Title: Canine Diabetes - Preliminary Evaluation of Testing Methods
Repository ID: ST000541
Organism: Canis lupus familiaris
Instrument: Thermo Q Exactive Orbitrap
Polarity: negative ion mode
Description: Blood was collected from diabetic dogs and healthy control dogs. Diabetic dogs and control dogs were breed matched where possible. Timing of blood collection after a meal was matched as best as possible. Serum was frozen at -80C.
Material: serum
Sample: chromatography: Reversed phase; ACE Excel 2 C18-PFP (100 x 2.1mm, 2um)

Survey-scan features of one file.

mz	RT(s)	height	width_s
159.939	805	1.0e5	22
256.846	805	8.9e4	10
90.933	805	8.3e4	16
184.916	805	3.8e5	22
162.931	805	9.8e4	23
362.875	805	7.8e4	24
160.935	806	3.9e5	22
231.932	806	3.4e5	25
194.906	806	1.2e5	22
216.853	806	2.7e5	20
138.891	806	8.6e4	23
132.900	806	7.5e4	24
552.203	806	1.4e5	2
520.266	807	1.6e5	2
92.025	807	2.0e5	23
317.212	807	1.0e5	2
478.294	808	2.2e5	3
658.334	808	3.4e5	3
662.277	808	3.0e5	3
580.318	808	2.4e5	3
218.853	809	1.5e5	22
269.131	809	1.5e5	47
112.999	809	1.4e5	41
526.294	810	1.6e5	2
616.324	810	7.4e4	3
309.174	810	1.7e5	7
295.228	811	1.2e5	2
688.261	812	1.7e5	6
598.291	812	1.0e5	6
163.063	812	2.0e5	4
345.132	812	1.1e5	2
121.052	812	1.1e5	2
149.047	812	9.1e4	4
171.067	812	7.5e4	4
609.322	813	3.6e5	6
297.243	813	2.0e5	2
772.475	813	1.2e5	2
680.249	813	1.1e5	7
480.304	813	4.7e5	4
203.939	813	1.1e5	4
123.902	813	1.1e5	4
610.267	813	7.7e4	5
196.025	814	1.2e5	4
118.924	814	9.4e4	2
533.302	814	1.2e5	5
147.927	814	1.2e5	18
481.309	814	1.5e5	4
148.052	814	8.5e4	5
614.346	814	3.3e5	3
186.078	814	8.1e4	2
205.937	814	7.7e4	5
556.317	815	1.1e5	3
676.307	815	9.9e4	7
638.277	815	1.7e5	3
634.333	816	1.6e5	3
528.310	816	2.5e5	3
295.228	816	1.8e5	2
546.282	818	9.1e4	2
578.219	818	8.7e4	3
99.925	818	2.6e5	26
116.894	818	7.9e4	6
182.900	818	7.4e4	8
160.935	819	4.3e5	8
92.025	819	2.4e5	17
159.939	819	1.2e5	8
161.935	819	8.4e4	8
102.957	820	2.4e5	9
248.960	820	9.2e4	9
256.846	820	1.1e5	7
153.868	820	1.3e5	7
174.887	820	1.0e5	7
353.200	820	1.1e5	8
898.491	820	8.6e4	8
155.866	820	8.3e4	7
205.966	820	7.4e4	2
116.962	821	8.0e4	29
319.228	821	2.1e5	2
616.362	821	3.7e5	3
365.231	821	1.1e5	2
116.896	821	7.6e4	6
98.939	822	1.4e5	39
706.265	824	1.2e5	6
624.304	824	8.6e4	6
528.310	824	2.1e5	2
506.319	824	3.0e5	4
714.277	824	1.8e5	4
702.322	824	9.9e4	6
196.025	824	8.6e4	5
569.355	825	2.8e5	4
205.937	825	7.9e4	4
133.052	825	1.1e5	4
203.939	825	1.0e5	4
478.293	826	1.0e5	4
222.077	827	9.7e4	2
526.351	827	3.2e5	4
466.294	827	1.1e5	3
98.939	828	1.4e5	4
285.243	828	7.3e4	2
145.942	829	1.1e5	52
248.960	829	8.8e4	39
